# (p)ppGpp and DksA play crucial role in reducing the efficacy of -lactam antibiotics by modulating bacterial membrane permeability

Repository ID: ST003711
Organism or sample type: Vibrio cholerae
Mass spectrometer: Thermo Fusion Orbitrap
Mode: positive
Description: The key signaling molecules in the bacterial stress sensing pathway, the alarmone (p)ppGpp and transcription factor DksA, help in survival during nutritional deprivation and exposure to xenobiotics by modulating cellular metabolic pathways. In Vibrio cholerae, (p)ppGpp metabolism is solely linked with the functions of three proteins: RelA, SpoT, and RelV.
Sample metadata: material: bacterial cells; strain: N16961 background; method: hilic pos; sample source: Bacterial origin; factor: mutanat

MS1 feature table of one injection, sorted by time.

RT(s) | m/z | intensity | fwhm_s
149 | 445.120 | 5.4e3 | 46
151 | 137.026 | 4.0e4 | 16
151 | 216.232 | 1.8e4 | 11
151 | 306.869 | 1.7e4 | 7
151 | 647.969 | 1.3e4 | 19
151 | 590.797 | 1.2e4 | 17
151 | 174.973 | 1.1e4 | 16
151 | 446.926 | 9.5e3 | 14
151 | 538.060 | 8.4e3 | 17
151 | 364.852 | 7.5e3 | 17
151 | 396.919 | 7.4e3 | 17
151 | 181.010 | 7.2e3 | 12
151 | 694.101 | 6.8e3 | 12
151 | 203.223 | 6.1e3 | 17
153 | 175.999 | 7.9e4 | 19
153 | 152.057 | 5.4e4 | 26
153 | 551.250 | 4.5e4 | 12
153 | 398.797 | 3.1e4 | 17
153 | 137.473 | 2.6e4 | 10
153 | 304.234 | 2.4e4 | 9
153 | 342.989 | 1.9e4 | 19
153 | 460.269 | 1.9e4 | 25
153 | 434.313 | 1.7e4 | 25
153 | 376.260 | 1.6e4 | 16
153 | 333.022 | 1.6e4 | 14
153 | 505.038 | 1.6e4 | 14
153 | 340.260 | 1.4e4 | 9
153 | 530.688 | 1.4e4 | 10
153 | 400.794 | 1.4e4 | 19
153 | 649.967 | 1.2e4 | 17
153 | 222.977 | 1.1e4 | 7
153 | 328.114 | 9.6e3 | 25
153 | 124.087 | 9.6e3 | 12
153 | 550.266 | 9.1e3 | 14
153 | 154.072 | 8.1e3 | 14
153 | 146.027 | 6.9e3 | 9
153 | 325.102 | 6.6e3 | 23
153 | 119.086 | 5.9e3 | 11
153 | 112.076 | 5.3e3 | 19
153 | 620.379 | 5.3e3 | 14
155 | 196.984 | 7.7e4 | 17
155 | 458.905 | 5.2e4 | 17
155 | 437.998 | 4.7e4 | 26
155 | 137.027 | 2.8e4 | 7
155 | 136.620 | 2.5e4 | 17
155 | 320.989 | 2.3e4 | 19
155 | 324.864 | 2.2e4 | 17
155 | 136.952 | 2.0e4 | 16
155 | 274.081 | 2.0e4 | 16
155 | 215.139 | 1.9e4 | 9
155 | 640.869 | 1.8e4 | 17
155 | 96.922 | 1.8e4 | 37
155 | 110.035 | 1.7e4 | 19
155 | 402.021 | 1.5e4 | 25
155 | 312.037 | 1.4e4 | 12
155 | 704.973 | 1.2e4 | 10
155 | 514.986 | 1.1e4 | 16
155 | 507.294 | 1.0e4 | 18
155 | 175.618 | 9.6e3 | 10
155 | 79.990 | 9.2e3 | 33
155 | 174.388 | 8.8e3 | 10
155 | 342.105 | 7.9e3 | 21
155 | 365.063 | 7.7e3 | 16
155 | 507.035 | 7.4e3 | 10
155 | 226.048 | 6.6e3 | 9
155 | 300.202 | 6.2e3 | 26
155 | 134.063 | 6.1e3 | 114
155 | 320.243 | 6.0e3 | 21
155 | 522.597 | 5.7e3 | 14
155 | 153.127 | 5.5e3 | 12
155 | 262.180 | 5.3e3 | 14
156 | 272.186 | 5.5e4 | 9
156 | 442.931 | 4.5e4 | 17
156 | 214.956 | 3.3e4 | 17
156 | 444.929 | 3.3e4 | 17
156 | 500.104 | 2.9e4 | 17
156 | 380.826 | 2.6e4 | 19
156 | 382.823 | 2.5e4 | 19
156 | 322.867 | 2.5e4 | 17
156 | 674.967 | 2.3e4 | 19
156 | 119.035 | 2.2e4 | 19
156 | 642.866 | 2.0e4 | 19
156 | 114.066 | 1.7e4 | 23
156 | 327.107 | 1.5e4 | 25
156 | 644.864 | 1.5e4 | 16
156 | 166.951 | 1.4e4 | 9
156 | 601.035 | 9.9e3 | 16
156 | 175.030 | 9.5e3 | 14
156 | 678.963 | 9.2e3 | 10
156 | 290.233 | 8.3e3 | 14
156 | 326.862 | 8.2e3 | 12
156 | 546.662 | 8.0e3 | 19
156 | 137.069 | 8.0e3 | 10
156 | 499.338 | 7.6e3 | 10
156 | 232.960 | 7.5e3 | 12
156 | 314.342 | 7.2e3 | 7
156 | 199.169 | 7.1e3 | 70
156 | 360.961 | 6.9e3 | 16
156 | 215.125 | 6.6e3 | 25
156 | 286.890 | 6.4e3 | 10
156 | 172.153 | 6.2e3 | 26
158 | 340.991 | 4.4e4 | 21
158 | 460.903 | 4.2e4 | 17
158 | 331.125 | 3.4e4 | 10
158 | 676.965 | 2.6e4 | 17
158 | 290.284 | 2.5e4 | 9
158 | 396.800 | 2.4e4 | 19
158 | 592.794 | 2.1e4 | 16
158 | 608.768 | 1.6e4 | 14
158 | 394.921 | 1.3e4 | 21
158 | 384.820 | 1.3e4 | 19
158 | 702.975 | 9.3e3 | 16
158 | 484.130 | 8.9e3 | 14
158 | 468.272 | 8.2e3 | 21
158 | 839.288 | 8.2e3 | 12
158 | 366.849 | 8.0e3 | 17
158 | 610.765 | 8.0e3 | 12
158 | 631.995 | 8.0e3 | 17
158 | 633.993 | 7.9e3 | 17
158 | 250.130 | 7.8e3 | 17
158 | 603.032 | 6.7e3 | 7
158 | 276.254 | 6.6e3 | 33
158 | 184.064 | 6.5e3 | 14
158 | 250.913 | 6.3e3 | 14
158 | 184.144 | 6.1e3 | 21
158 | 482.559 | 5.6e3 | 12
158 | 568.934 | 5.5e3 | 14
158 | 181.083 | 5.3e3 | 9
160 | 244.264 | 5.3e4 | 9
160 | 140.002 | 4.5e4 | 48
160 | 242.284 | 3.3e4 | 14
160 | 227.103 | 3.3e4 | 14
160 | 348.092 | 3.1e4 | 28
160 | 312.326 | 3.0e4 | 10
160 | 137.061 | 1.8e4 | 19
160 | 213.961 | 1.4e4 | 17
160 | 626.892 | 1.1e4 | 14
160 | 293.244 | 1.1e4 | 11
160 | 139.046 | 1.0e4 | 17
160 | 624.895 | 8.3e3 | 10
160 | 480.281 | 8.2e3 | 136
160 | 566.937 | 7.9e3 | 17
160 | 192.159 | 7.3e3 | 9
160 | 792.729 | 6.0e3 | 12
162 | 284.331 | 4.5e4 | 11
162 | 427.088 | 4.1e4 | 12
162 | 181.028 | 3.9e4 | 48
162 | 364.982 | 1.8e4 | 14
162 | 346.311 | 1.6e4 | 9
162 | 594.791 | 1.4e4 | 17
162 | 177.006 | 1.2e4 | 17
162 | 176.038 | 9.6e3 | 9
162 | 658.993 | 9.2e3 | 19
162 | 616.151 | 8.4e3 | 12
162 | 532.685 | 8.3e3 | 19
162 | 378.947 | 7.5e3 | 21
163 | 332.218 | 7.3e4 | 14
163 | 232.118 | 2.9e4 | 9
163 | 430.898 | 2.7e4 | 25
163 | 432.895 | 2.6e4 | 23
163 | 311.137 | 1.8e4 | 14
163 | 137.031 | 1.7e4 | 10
163 | 270.074 | 1.2e4 | 9
163 | 329.005 | 1.2e4 | 14
163 | 414.924 | 1.1e4 | 23
163 | 511.931 | 9.6e3 | 25
163 | 366.979 | 9.5e3 | 12
163 | 370.174 | 9.0e3 | 23
163 | 170.096 | 8.5e3 | 128
163 | 334.303 | 8.1e3 | 83
163 | 792.596 | 7.5e3 | 12
163 | 660.991 | 7.5e3 | 16
163 | 661.793 | 7.0e3 | 26
163 | 306.243 | 6.4e3 | 58
163 | 402.127 | 6.1e3 | 11
163 | 452.880 | 5.7e3 | 9
163 | 389.132 | 5.3e3 | 7
165 | 403.255 | 3.2e4 | 12
165 | 331.234 | 2.0e4 | 12
165 | 164.057 | 1.6e4 | 18
165 | 682.308 | 1.0e4 | 16
165 | 276.269 | 1.0e4 | 7
165 | 580.760 | 1.0e4 | 21
165 | 187.108 | 8.9e3 | 14
165 | 227.175 | 8.2e3 | 35
165 | 98.919 | 6.4e3 | 26
165 | 323.299 | 5.5e3 | 25
167 | 269.101 | 5.5e4 | 18
167 | 311.146 | 5.3e4 | 16
167 | 266.088 | 2.8e4 | 18
167 | 273.181 | 2.8e4 | 14
167 | 204.028 | 9.8e3 | 28
167 | 349.008 | 7.0e3 | 16
167 | 81.045 | 5.6e3 | 12
169 | 441.332 | 4.3e4 | 9
169 | 189.073 | 3.6e4 | 11
169 | 253.093 | 3.3e4 | 19
169 | 221.170 | 2.7e4 | 11
169 | 326.148 | 2.6e4 | 11
169 | 267.134 | 1.7e4 | 9
169 | 302.284 | 1.6e4 | 11
169 | 543.135 | 1.2e4 | 14
169 | 292.046 | 1.1e4 | 18
169 | 293.191 | 1.0e4 | 7
169 | 452.608 | 9.4e3 | 7
169 | 284.099 | 9.0e3 | 18
169 | 235.119 | 8.6e3 | 19
169 | 402.938 | 7.4e3 | 18
169 | 618.445 | 5.4e3 | 12
170 | 543.205 | 6.8e4 | 7
170 | 205.047 | 4.2e4 | 16
170 | 275.075 | 3.5e4 | 18
170 | 520.190 | 3.1e4 | 9
170 | 450.102 | 2.4e4 | 11
170 | 412.146 | 1.8e4 | 12
170 | 137.107 | 1.2e4 | 12
170 | 434.128 | 1.1e4 | 9
170 | 859.572 | 9.3e3 | 11
170 | 631.776 | 8.3e3 | 9
170 | 322.259 | 6.1e3 | 23
170 | 794.787 | 6.0e3 | 14
170 | 164.022 | 5.7e3 | 12
172 | 318.202 | 4.4e4 | 16
172 | 633.773 | 1.4e4 | 7
172 | 651.745 | 1.1e4 | 11
172 | 723.680 | 9.6e3 | 9
172 | 394.004 | 9.4e3 | 9
172 | 276.051 | 8.9e3 | 7
172 | 635.770 | 8.3e3 | 9
172 | 647.750 | 7.9e3 | 7
172 | 467.937 | 7.4e3 | 7
172 | 356.158 | 7.4e3 | 11
172 | 602.834 | 5.7e3 | 9
174 | 665.076 | 5.4e4 | 7
174 | 499.885 | 5.0e4 | 11
174 | 409.978 | 4.9e4 | 11
174 | 168.066 | 4.6e4 | 7
174 | 566.150 | 4.5e4 | 9
174 | 611.146 | 4.4e4 | 7
174 | 649.102 | 3.9e4 | 7
174 | 501.882 | 3.9e4 | 11
174 | 483.911 | 3.7e4 | 9
174 | 568.235 | 3.5e4 | 7
174 | 320.145 | 3.1e4 | 11
174 | 144.066 | 2.9e4 | 9
174 | 739.008 | 2.8e4 | 7
174 | 575.815 | 2.8e4 | 11
174 | 320.295 | 2.7e4 | 11
174 | 485.908 | 2.6e4 | 11
174 | 452.971 | 2.3e4 | 11
174 | 559.841 | 2.3e4 | 11
174 | 411.976 | 2.2e4 | 11
174 | 573.817 | 2.1e4 | 11
174 | 723.035 | 1.7e4 | 7
174 | 557.843 | 1.7e4 | 11
174 | 528.194 | 1.6e4 | 9
174 | 649.747 | 1.5e4 | 7
174 | 246.097 | 1.4e4 | 9
174 | 577.812 | 1.4e4 | 9
174 | 503.880 | 1.3e4 | 9
174 | 526.904 | 1.2e4 | 7
174 | 349.197 | 1.2e4 | 7
174 | 436.997 | 1.1e4 | 7
174 | 401.167 | 1.1e4 | 7
174 | 429.948 | 1.0e4 | 7
174 | 561.838 | 1.0e4 | 7
174 | 335.158 | 9.9e3 | 7
174 | 709.703 | 8.7e3 | 7
174 | 320.072 | 8.3e3 | 7
174 | 418.219 | 7.7e3 | 7
174 | 464.174 | 6.9e3 | 7
174 | 528.901 | 6.3e3 | 7
174 | 543.867 | 6.1e3 | 7
176 | 725.677 | 9.7e3 | 9
176 | 413.338 | 8.9e3 | 18
176 | 707.706 | 8.0e3 | 11
176 | 232.154 | 7.6e3 | 9
176 | 487.905 | 7.2e3 | 7
176 | 297.217 | 6.3e3 | 25
176 | 411.162 | 6.2e3 | 9
177 | 162.058 | 4.6e4 | 9
177 | 126.066 | 3.4e4 | 19
177 | 328.223 | 3.4e4 | 21
177 | 294.145 | 1.8e4 | 7
177 | 318.279 | 1.5e4 | 18
177 | 373.245 | 1.3e4 | 11
177 | 318.191 | 1.1e4 | 21
177 | 817.714 | 7.5e3 | 14
177 | 738.528 | 5.5e3 | 30
179 | 359.229 | 7.1e4 | 14
179 | 364.136 | 4.2e4 | 7
179 | 346.222 | 4.1e4 | 5
179 | 385.343 | 2.6e4 | 11
179 | 237.109 | 2.6e4 | 5
179 | 127.073 | 2.1e4 | 14
179 | 336.071 | 2.1e4 | 23
179 | 348.326 | 1.7e4 | 9
179 | 361.712 | 9.7e3 | 7
179 | 392.218 | 9.0e3 | 11
179 | 248.089 | 8.9e3 | 14
179 | 445.120 | 7.2e3 | 12
179 | 384.772 | 6.5e3 | 12
179 | 437.642 | 6.2e3 | 14
179 | 347.736 | 6.1e3 | 21
179 | 107.070 | 5.3e3 | 14
181 | 640.403 | 2.5e4 | 7
181 | 372.244 | 2.1e4 | 9
181 | 386.265 | 1.9e4 | 12
181 | 424.221 | 6.9e3 | 11
183 | 304.187 | 7.9e4 | 9
183 | 389.240 | 6.5e4 | 7
183 | 230.922 | 4.5e4 | 5
183 | 296.030 | 4.4e4 | 7
183 | 231.170 | 2.1e4 | 9
183 | 342.143 | 1.5e4 | 7
183 | 427.196 | 9.5e3 | 7
183 | 324.155 | 9.0e3 | 9
183 | 309.247 | 5.8e3 | 16
184 | 446.261 | 4.0e4 | 9
184 | 399.260 | 3.0e4 | 7
184 | 460.277 | 2.9e4 | 7
184 | 416.250 | 2.6e4 | 7
184 | 364.187 | 2.5e4 | 7
184 | 111.736 | 2.3e4 | 16
184 | 112.366 | 2.2e4 | 16
184 | 429.271 | 2.0e4 | 9
184 | 402.234 | 1.8e4 | 9
184 | 444.282 | 1.7e4 | 5
184 | 223.982 | 1.6e4 | 16
184 | 222.211 | 1.6e4 | 12
184 | 112.062 | 1.5e4 | 18
184 | 298.311 | 1.3e4 | 9
184 | 223.054 | 1.3e4 | 14
184 | 112.038 | 1.2e4 | 16
184 | 572.340 | 6.4e3 | 7
186 | 402.213 | 7.7e4 | 9
186 | 320.182 | 5.9e4 | 5
186 | 494.228 | 5.5e4 | 7
186 | 260.161 | 4.3e4 | 5
186 | 274.176 | 3.7e4 | 9
186 | 457.248 | 3.6e4 | 9
186 | 330.202 | 3.5e4 | 7
186 | 150.113 | 3.3e4 | 5
186 | 456.282 | 2.6e4 | 7
186 | 228.269 | 2.2e4 | 7
186 | 443.286 | 2.1e4 | 14
186 | 430.266 | 1.9e4 | 5
186 | 602.350 | 1.6e4 | 7
186 | 425.276 | 1.6e4 | 11
186 | 530.318 | 1.6e4 | 7
186 | 316.187 | 1.5e4 | 9
186 | 385.244 | 1.3e4 | 12
186 | 387.322 | 1.3e4 | 18
186 | 516.303 | 1.2e4 | 7
186 | 260.186 | 1.2e4 | 21
186 | 758.222 | 1.0e4 | 160
186 | 470.297 | 9.5e3 | 7
186 | 500.308 | 7.1e3 | 7
186 | 139.148 | 5.3e3 | 23
188 | 244.264 | 7.8e4 | 7
188 | 246.145 | 6.8e4 | 7
188 | 189.123 | 6.2e4 | 7
188 | 229.155 | 5.6e4 | 9
188 | 276.155 | 5.5e4 | 7
188 | 291.228 | 5.1e4 | 7
188 | 95.024 | 4.5e4 | 19
188 | 314.207 | 4.0e4 | 9
188 | 300.192 | 4.0e4 | 9
188 | 331.198 | 3.4e4 | 7
188 | 112.036 | 2.8e4 | 12
188 | 205.962 | 2.7e4 | 7
188 | 298.115 | 2.1e4 | 21
188 | 254.967 | 1.8e4 | 10
188 | 415.102 | 1.7e4 | 28
188 | 517.298 | 1.5e4 | 7
188 | 663.454 | 1.3e4 | 40
188 | 297.905 | 1.3e4 | 7
188 | 112.063 | 1.1e4 | 12
188 | 94.040 | 1.1e4 | 16
188 | 453.344 | 9.4e3 | 28
188 | 221.138 | 6.2e3 | 14
190 | 567.277 | 7.1e4 | 7
190 | 320.295 | 3.3e4 | 7
190 | 361.208 | 2.9e4 | 10
190 | 214.253 | 2.3e4 | 11
190 | 347.193 | 1.8e4 | 7
190 | 228.232 | 1.7e4 | 23
190 | 490.265 | 1.7e4 | 79
190 | 252.189 | 1.5e4 | 302
190 | 223.052 | 1.4e4 | 14
190 | 223.134 | 1.3e4 | 16
190 | 394.197 | 9.1e3 | 19
190 | 399.164 | 7.8e3 | 7
190 | 116.017 | 7.7e3 | 198
190 | 81.045 | 7.3e3 | 19
190 | 556.275 | 6.5e3 | 44
190 | 100.076 | 5.3e3 | 33
191 | 138.066 | 5.0e4 | 135
191 | 360.995 | 3.6e4 | 7
191 | 153.041 | 3.4e4 | 9
